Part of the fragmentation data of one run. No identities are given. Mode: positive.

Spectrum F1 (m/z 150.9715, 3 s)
100.9340:10 101.0106:4 104.9654:17 106.9661:6 107.0873:4 109.0674:6 109.1036:4 116.9881:16 117.9594:5 118.9450:42 118.9810:9 119.0214:9 120.9826:7 121.0395:5 122.9764:18 123.9669:8 132.9610:12 134.9618:11 134.9986:21 135.0469:5 135.1046:6 135.9701:11 136.9561:100 136.9920:50 137.0318:10 138.9935:7 148.9869:5 150.9719:69

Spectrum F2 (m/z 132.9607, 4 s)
102.0936:8 103.0566:8 104.9655:78 105.0718:28 107.0520:15 107.0873:9 109.0129:54 109.0674:16 111.0818:10 112.1009:10 113.0629:11 114.0936:82 115.0566:13 115.0780:36 116.0728:74 116.9864:9 117.0732:11 118.9453:16 118.9811:22 119.0216:16 121.0907:8 121.9687:50 122.9764:61 130.0677:100 130.1254:8 130.1616:21 131.0697:19 131.0851:12

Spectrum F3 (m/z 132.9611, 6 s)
101.0606:2 102.0932:2 103.0562:3 105.0721:23 106.0745:2 114.0939:30 115.0396:4 115.0566:12 115.0782:26 116.0732:100 117.0749:6 118.9466:3 119.0241:2

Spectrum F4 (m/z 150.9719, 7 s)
100.9339:10 101.0106:9 104.9657:3 105.0723:3 107.0873:4 109.0673:7 117.9603:3 118.9451:36 118.9810:6 119.0211:15 122.9763:5 123.0829:2 132.1051:2 132.9607:15 133.1050:3 135.0456:2 135.1041:5 135.9709:8 136.9560:100 136.9919:29 137.0323:20 137.9565:3 138.0330:3 150.9720:94

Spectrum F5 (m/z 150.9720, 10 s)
100.9344:11 101.0108:13 104.9660:3 105.0715:8 107.0874:8 109.0669:13 109.1032:4 117.0938:4 117.9609:4 118.9450:36 118.9808:5 119.0214:22 120.0218:3 122.9773:5 123.0832:5 123.1197:4 132.1040:4 132.9607:14 133.1042:9 135.0464:6 135.1041:14 135.9709:7 136.9559:100 136.9921:35 137.0324:34 137.9575:3 138.0332:4 150.9719:97

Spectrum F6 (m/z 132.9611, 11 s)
102.0931:3 103.0563:3 105.0721:24 106.0735:2 114.0576:2 114.0941:41 115.0558:10 115.0776:27 116.0733:100 117.0742:3 131.0874:2

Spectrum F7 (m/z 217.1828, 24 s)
111.0465:11 111.1191:100 112.1224:6 121.1033:4 123.0827:8 125.0631:6 125.0994:9 129.0713:16 129.1299:23 137.0990:4 139.1135:5 140.9892:5 147.0702:5 149.1352:4 151.0789:10 152.9730:4 155.0736:15 155.1078:4 165.0948:5 167.1450:4 169.0902:12 170.9827:11 173.0842:22 175.1244:5 183.1053:21 184.9816:10 201.1161:6 202.9916:9

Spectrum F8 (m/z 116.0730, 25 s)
98.0704:1 99.0442:1 100.0773:1 116.0730:100

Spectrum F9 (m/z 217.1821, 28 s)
109.1031:4 111.0464:11 111.1192:100 112.1233:5 121.1035:4 123.0823:6 125.0615:6 125.0978:8 129.0712:17 129.1297:22 139.1133:5 140.9902:3 144.0837:3 147.0680:6 149.1351:4 151.0789:10 155.0730:14 155.1113:3 165.0930:6 169.0890:11 170.9837:10 173.0846:19 175.1228:6 183.1055:19 184.9832:8 199.1712:3 201.1133:5 202.9920:11

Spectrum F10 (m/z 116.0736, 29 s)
97.0685:1 98.0713:1 99.0463:2 100.0771:1 100.9955:1 114.0933:1 116.0732:100

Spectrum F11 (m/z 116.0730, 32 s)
97.0663:1 97.0832:1 100.9948:1 116.0733:100

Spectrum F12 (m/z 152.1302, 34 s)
105.0718:13 106.9657:14 107.0519:5 107.0879:25 109.0670:40 109.1033:16 110.0691:8 111.0821:7 116.9886:31 117.0927:29 119.0209:9 120.0217:7 120.0468:14 120.9828:19 121.0405:16 123.0835:10 123.1183:5 133.1053:13 134.9617:11 134.9994:45 135.0465:48 135.0832:13 135.1044:100 136.1075:5 137.0332:9 138.0336:10 138.9942:23 139.0275:12

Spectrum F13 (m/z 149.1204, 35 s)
103.0562:21 105.0356:51 105.0730:12 106.0659:5 107.0750:13 113.0252:5 113.0603:11 114.0940:9 115.0418:17 115.0775:16 116.0730:40 117.0661:6 121.0298:13 121.0665:7 121.1044:20 122.0983:9 123.0838:7 130.0529:6 130.0900:8 131.0519:100 131.0854:15 132.0818:15 132.1045:59 133.0338:7 133.0667:12 133.0860:7 134.9982:6 135.9695:7

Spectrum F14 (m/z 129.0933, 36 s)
100.0777:3 102.0935:5 103.0564:6 105.0717:16 107.0875:4 109.0308:9 109.0680:9 109.1038:30 110.1057:3 111.0486:5 111.0830:20 112.0798:3 112.1007:9 113.0248:3 113.0619:11 113.0997:3 114.0593:4 114.0936:100 115.0561:9 115.0781:28 116.0730:42 125.0393:14 125.0622:7 125.0989:9 126.0980:3 127.0422:5 127.0774:13 127.1201:4

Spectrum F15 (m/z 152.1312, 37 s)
101.0097:5 105.0724:12 106.9656:9 107.0872:21 109.0671:32 109.1026:13 111.0825:6 116.9891:31 117.0593:6 117.0706:7 117.0940:31 120.0233:7 120.0475:11 120.9831:15 121.0414:14 123.0834:10 123.1202:6 133.1043:13 134.9617:9 134.9987:36 135.0467:50 135.0816:11 135.1042:100 136.1065:6 137.0312:9 138.0337:9 138.9937:16 139.0265:9

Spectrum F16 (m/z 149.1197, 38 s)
98.9764:5 103.0564:28 105.0359:40 105.0720:15 107.0760:12 113.0624:12 114.0584:8 114.0927:6 115.0411:23 115.0772:22 116.0732:46 116.9890:7 117.0739:18 121.0342:8 121.0663:13 121.1035:18 122.1001:5 130.0535:7 130.0875:11 131.0220:5 131.0524:100 132.0574:12 132.0828:16 132.1037:66 133.0323:5 133.0668:15 134.9989:8 135.9632:5

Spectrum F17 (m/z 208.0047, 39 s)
127.0777:30 131.0036:16 134.9762:32 147.9846:14 148.9929:52 149.0136:58 149.9645:62 151.0082:17 153.9583:33 160.9632:53 161.9663:30 162.9635:61 163.9796:16 164.9875:13 165.9803:24 167.0262:100 175.9816:59 176.9872:33 177.0083:33 178.9737:39 179.9762:35 180.9736:48 181.0112:18 181.0420:13 183.0215:17 193.9924:47 194.9988:39 195.0201:68

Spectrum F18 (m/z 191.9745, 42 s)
111.0465:47 111.0825:12 114.0939:24 115.0776:45 119.0517:62 119.0875:15 129.0574:13 131.0859:14 134.9768:20 135.1199:24 143.0729:66 145.9663:16 157.0892:13 158.9665:33 160.9643:41 161.0325:28 161.0842:56 163.9891:32 164.9877:100 165.0302:16 175.1009:36 175.1526:12 176.9773:28 177.9605:39 178.9764:35 179.0281:31 181.9916:35 183.0199:17

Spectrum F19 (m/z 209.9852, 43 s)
105.0358:9 105.9373:18 123.9476:18 133.9682:7 136.9559:11 145.9687:7 148.9928:8 149.0147:11 149.0627:24 149.9644:20 150.9717:9 153.9595:11 154.9658:7 162.9623:7 163.9805:21 164.9886:8 165.0086:12 167.0270:21 167.9752:100 168.9807:7 179.0270:20 181.9548:61 181.9912:79 183.0208:21 195.0193:10 195.9701:13 196.0057:14 197.0359:9

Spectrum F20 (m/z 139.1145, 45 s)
121.0422:100 121.1038:9 122.0457:5 139.1147:47

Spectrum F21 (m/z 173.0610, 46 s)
109.1032:80 110.1065:14 111.0827:18 112.9671:16 113.0988:14 114.0574:22 114.0932:100 114.9666:33 119.0873:12 121.1037:25 123.0829:12 126.9465:36 128.9472:30 137.0983:29 139.0775:27 139.1148:56 140.9525:20 141.0158:71 141.0929:30 144.9499:26 155.0764:12 155.1091:45 157.0884:14 157.1260:33 158.9651:88 159.0224:13 159.9721:17 162.9609:25

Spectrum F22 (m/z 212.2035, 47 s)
105.0363:13 107.0878:32 109.1031:23 121.1036:86 133.0887:82 135.1191:28 137.1354:24 149.0145:14 149.0629:30 150.0663:14 151.0990:16 152.9731:16 153.0094:12 163.0415:11 165.0033:12 166.9892:28 167.0235:32 167.0838:13 169.9740:14 170.9819:17 177.1282:19 177.1679:100 179.9770:17 181.0052:13 184.9993:21 195.0210:26 195.1257:96 198.0022:14

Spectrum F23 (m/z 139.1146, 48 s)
121.0423:100 121.1036:7 122.0458:5 139.1150:33

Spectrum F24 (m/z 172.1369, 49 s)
107.0870:21 109.0672:17 109.1033:100 111.0829:20 112.9692:38 113.0620:11 114.0940:23 119.0879:18 125.0992:24 126.9470:69 127.0788:9 128.9462:13 135.1205:12 137.0983:38 137.1347:15 139.1146:25 140.9539:13 141.0165:50 141.0935:14 144.9498:29 153.0939:13 153.1317:15 155.0747:12 155.1093:71 155.1472:12 157.9663:32 158.9661:69 162.9613:17

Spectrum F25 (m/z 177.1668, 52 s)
101.0621:6 105.0727:8 107.0876:38 109.1041:9 111.0463:19 115.0778:20 117.0726:8 121.0312:5 121.1037:100 122.1075:6 127.0515:5 127.0778:4 129.0572:49 131.0887:12 135.1192:19 141.0944:6 143.0734:20 144.0674:7 149.0260:72 149.1362:6 150.0294:6 158.9664:7 159.0839:15 161.0851:17 162.9633:8 163.0482:27 167.0273:14 177.1677:99

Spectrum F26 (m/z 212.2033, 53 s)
105.0351:5 107.0876:27 109.1032:20 113.0992:7 121.1038:83 122.1075:5 133.0890:25 135.1195:22 137.1355:21 139.1144:9 149.0157:5 149.0630:12 149.1353:7 150.0667:5 151.0991:5 152.9729:6 163.0425:5 166.9891:10 167.0249:12 169.9732:5 170.9823:5 177.1290:9 177.1676:100 178.1707:9 181.0051:5 184.9981:7 195.0204:11 195.1262:37

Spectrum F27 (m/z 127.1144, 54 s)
107.0879:3 109.0305:10 109.0682:13 109.1034:100 110.1073:6 127.1166:9

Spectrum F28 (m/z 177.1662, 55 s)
101.0612:7 107.0875:21 109.1024:8 111.0462:27 115.0775:28 117.0728:13 121.0298:8 121.1036:55 127.0516:8 129.0575:59 131.0894:15 135.1194:14 141.0927:7 143.0733:27 144.0691:10 145.0375:6 145.0780:6 149.0263:100 149.1347:7 150.0292:10 158.9664:12 159.0846:21 159.1172:7 161.0853:29 162.9636:13 163.0485:44 167.0284:19 177.1675:77

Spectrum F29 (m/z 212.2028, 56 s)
105.0359:9 107.0880:28 109.1035:18 121.1035:84 133.0885:43 135.1196:23 137.1354:22 149.0147:9 149.0628:18 151.0996:8 152.9728:9 153.0088:8 163.0426:9 166.9889:18 167.0244:17 167.0851:8 169.9737:9 170.9822:9 177.1269:14 177.1676:100 178.1717:9 179.0274:10 179.9755:8 181.0057:8 184.9977:11 195.0205:19 195.1259:53 198.9973:8

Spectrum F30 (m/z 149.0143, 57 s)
103.0554:28 105.0357:52 105.0717:17 107.0763:12 113.0262:7 113.0610:10 114.0578:6 114.0946:8 115.0409:17 115.0774:13 116.0726:52 117.0716:12 119.0902:6 121.0310:10 121.0672:10 121.1038:22 123.0835:5 130.0515:10 130.0893:11 131.0514:100 131.0879:19 132.0628:9 132.0845:10 132.1048:43 133.0326:7 133.0693:16 134.9973:9 135.9616:5

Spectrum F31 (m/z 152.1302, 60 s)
105.0720:11 106.9661:9 107.0515:6 107.0872:28 109.0670:30 109.1032:13 110.0693:7 111.0828:6 116.9887:33 117.0927:30 119.0217:5 120.0241:6 120.0475:13 120.9826:18 121.0219:7 121.0409:17 123.0830:9 123.1206:5 133.1038:15 134.9606:9 134.9994:46 135.0466:47 135.1045:100 136.1068:5 137.0334:9 138.0333:9 138.9940:21 139.0278:11

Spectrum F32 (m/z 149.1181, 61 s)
103.0570:27 105.0354:42 105.0719:15 106.0380:5 106.0691:6 107.0792:8 113.0620:10 114.0933:13 115.0413:18 115.0775:17 116.0731:30 117.0632:6 117.0810:6 121.0305:9 121.0679:7 121.1027:19 122.1000:6 130.0519:6 130.0969:7 131.0232:4 131.0516:100 131.0867:14 132.0561:7 132.0828:13 132.1041:63 133.0325:7 133.0681:10 135.9618:5

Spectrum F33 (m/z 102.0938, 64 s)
101.0811:18 102.0935:100 102.1299:48

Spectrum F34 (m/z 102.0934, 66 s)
101.0810:23 102.0651:1 102.0935:100 102.1295:43

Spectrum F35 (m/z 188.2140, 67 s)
107.0884:38 109.0676:24 109.1033:91 110.1084:27 111.0832:96 114.0930:24 125.0988:76 125.1343:39 128.0723:28 129.0922:25 135.1198:80 139.0785:43 139.1151:45 141.0165:48 142.9451:26 143.0843:28 143.1086:25 143.1564:24 153.0950:80 153.1300:100 157.0892:37 160.9562:51 171.1166:39 171.1417:85 173.0903:30 173.9817:28 174.9774:43 188.2166:37

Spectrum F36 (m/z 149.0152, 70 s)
102.0548:6 103.0569:16 105.0357:40 105.0719:13 106.0688:6 107.0751:6 113.0611:11 114.0940:8 115.0409:18 115.0795:13 116.0728:48 117.0622:8 117.0768:10 120.0852:7 121.0319:11 121.0669:8 121.1049:15 122.1008:7 130.0542:18 130.0894:16 131.0523:100 131.0872:12 132.0534:8 132.0795:9 132.1042:51 133.0685:8 134.9981:6 138.9918:6

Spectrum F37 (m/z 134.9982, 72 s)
99.0469:6 100.0471:2 102.0921:8 103.0414:15 104.0459:3 105.0718:13 106.0675:6 107.0511:69 107.0874:31 108.0041:2 108.0524:3 108.0831:9 109.0124:100 115.0544:7 116.0731:33 116.1065:3 116.9868:7 117.0724:24 117.0919:8 117.1093:3 118.0688:4 119.0837:9 120.0836:7 121.0919:10 124.0794:3 133.0305:11 134.9996:9

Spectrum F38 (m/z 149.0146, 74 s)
103.0571:22 105.0361:36 105.0709:15 107.0762:12 113.0620:15 114.0932:8 115.0118:5 115.0415:23 115.0780:17 116.0407:6 116.0727:42 116.1086:6 117.0589:7 117.0747:10 121.0283:9 121.0669:10 121.1035:23 122.0618:6 130.0534:15 130.0880:12 131.0528:100 131.0877:20 132.0559:7 132.0838:11 132.1043:39 133.0353:7 133.0698:13 134.9997:7

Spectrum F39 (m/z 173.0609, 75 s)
109.1039:63 111.0839:14 112.9689:16 113.0621:20 113.0983:13 114.0579:20 114.0938:91 114.9662:28 119.0893:13 121.1035:19 126.9460:31 128.0733:12 128.9459:34 137.0988:30 139.0781:24 139.1139:53 140.9536:18 141.0163:79 141.0931:27 144.9498:34 155.1095:36 156.1075:17 157.0904:17 157.1254:26 158.9655:100 159.0239:14 159.9663:16 162.9612:34

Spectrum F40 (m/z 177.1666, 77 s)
101.0629:9 107.0878:22 111.0470:26 115.0778:32 116.0731:7 117.0723:11 121.0314:7 121.1036:48 127.0528:8 127.0778:6 129.0569:64 131.0879:20 135.1192:11 141.0939:8 143.0737:22 144.0669:10 145.0811:7 149.0258:100 150.0284:8 158.9659:11 159.0831:22 159.1190:7 161.0853:29 162.9611:13 163.0498:38 164.0494:8 167.0280:26 177.1680:56

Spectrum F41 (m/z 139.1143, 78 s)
111.0231:3 121.0423:100 121.1035:9 122.0452:5 139.1148:46

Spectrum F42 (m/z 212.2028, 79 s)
105.0368:9 107.0874:30 109.1031:19 111.0229:19 113.1000:10 121.1038:87 133.0888:41 135.1196:23 137.1354:20 139.0545:14 139.1141:10 149.0622:20 152.9728:10 163.0409:10 165.0031:9 166.9886:17 167.0251:24 167.0860:22 169.9728:11 170.9831:10 177.1284:14 177.1675:100 178.1709:10 179.0278:9 179.9757:11 184.9990:15 195.0208:20 195.1263:59

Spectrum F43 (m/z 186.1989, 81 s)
105.0720:26 107.0878:81 109.0668:17 109.1034:59 111.0827:21 114.0932:11 115.1265:9 123.0828:11 123.1194:54 127.0776:8 133.1040:100 134.1074:10 140.9515:10 141.0169:86 141.1414:19 151.1146:51 154.9680:15 155.0317:7 155.1097:8 155.1555:10 158.9632:32 159.0275:9 169.0903:12 169.1249:18 171.9849:10 172.9793:58 173.1222:9 186.1961:13

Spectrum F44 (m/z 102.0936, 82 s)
101.0810:15 101.1137:1 102.0637:3 102.0934:100 102.1298:61

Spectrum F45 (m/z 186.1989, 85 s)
105.0720:24 107.0877:87 108.0911:7 109.0669:16 109.1031:58 111.0828:20 114.0951:8 123.0826:8 123.1193:57 125.0995:8 133.1039:100 134.1065:8 137.0997:6 140.9511:9 141.0166:84 141.1406:9 151.1150:45 152.9510:8 154.9686:15 155.0339:7 155.1105:7 158.9633:24 159.0270:10 169.0907:9 169.1253:18 170.9822:6 172.9794:53 173.1204:7

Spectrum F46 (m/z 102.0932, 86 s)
101.0814:15 102.0572:1 102.0933:100 102.1300:55

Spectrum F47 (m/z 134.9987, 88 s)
105.0721:7 107.0521:4 109.0128:13 109.0674:4 114.0940:18 115.0569:3 115.0774:6 116.0730:13 117.0728:2 119.0879:3 121.0423:100 121.1022:6 131.0713:2 133.0677:6 133.1040:2

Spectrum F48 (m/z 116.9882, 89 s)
99.0455:6 99.0915:2 100.0510:3 100.0799:28 100.1143:100 100.9954:4 101.0597:3 115.0565:14

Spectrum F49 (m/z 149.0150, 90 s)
103.0566:36 105.0363:22 105.0723:44 107.0876:41 109.0672:58 109.1035:22 114.0940:100 115.0425:42 115.0780:28 116.0728:36 116.9885:50 119.0217:39 120.9830:23 129.0705:22 129.0927:33 130.0527:49 130.0882:40 131.0527:35 132.1050:32 133.1045:31 134.9991:60 135.0469:39 135.1044:58 137.0331:47 138.9941:23 146.0951:28 147.0475:60 147.0830:47

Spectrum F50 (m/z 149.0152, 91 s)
98.9769:9 102.0567:7 103.0563:33 105.0360:48 105.0722:16 107.0766:11 113.0248:7 113.0616:11 115.0416:27 115.0762:14 116.0736:52 116.9879:10 117.0732:12 121.0312:14 121.0681:13 121.1037:23 123.0850:8 130.0539:23 130.0891:15 131.0524:100 131.0869:21 132.0810:12 132.1044:63 133.0348:10 133.0655:17 133.0891:8 134.9990:18 138.9953:8

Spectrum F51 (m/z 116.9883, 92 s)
99.0447:6 100.0238:3 100.0788:24 100.1135:100 100.9965:3 101.0603:6 115.0563:20

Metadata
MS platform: Bruker qTOF
Study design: A 1 micromolar amino acid standard mix was measured on a Bruker qTOF mass spectrometer, likely as a reference dataset for GNPS. There is no biological comparison.
Preparation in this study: 1 micromolar amino acid standard mix analysed on a Bruker HD qTOF.
This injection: run type: standard; material: amino acid standard mix, 1 micromolar
Project: amino acid standard
Tags: Amino acid standard
Accession: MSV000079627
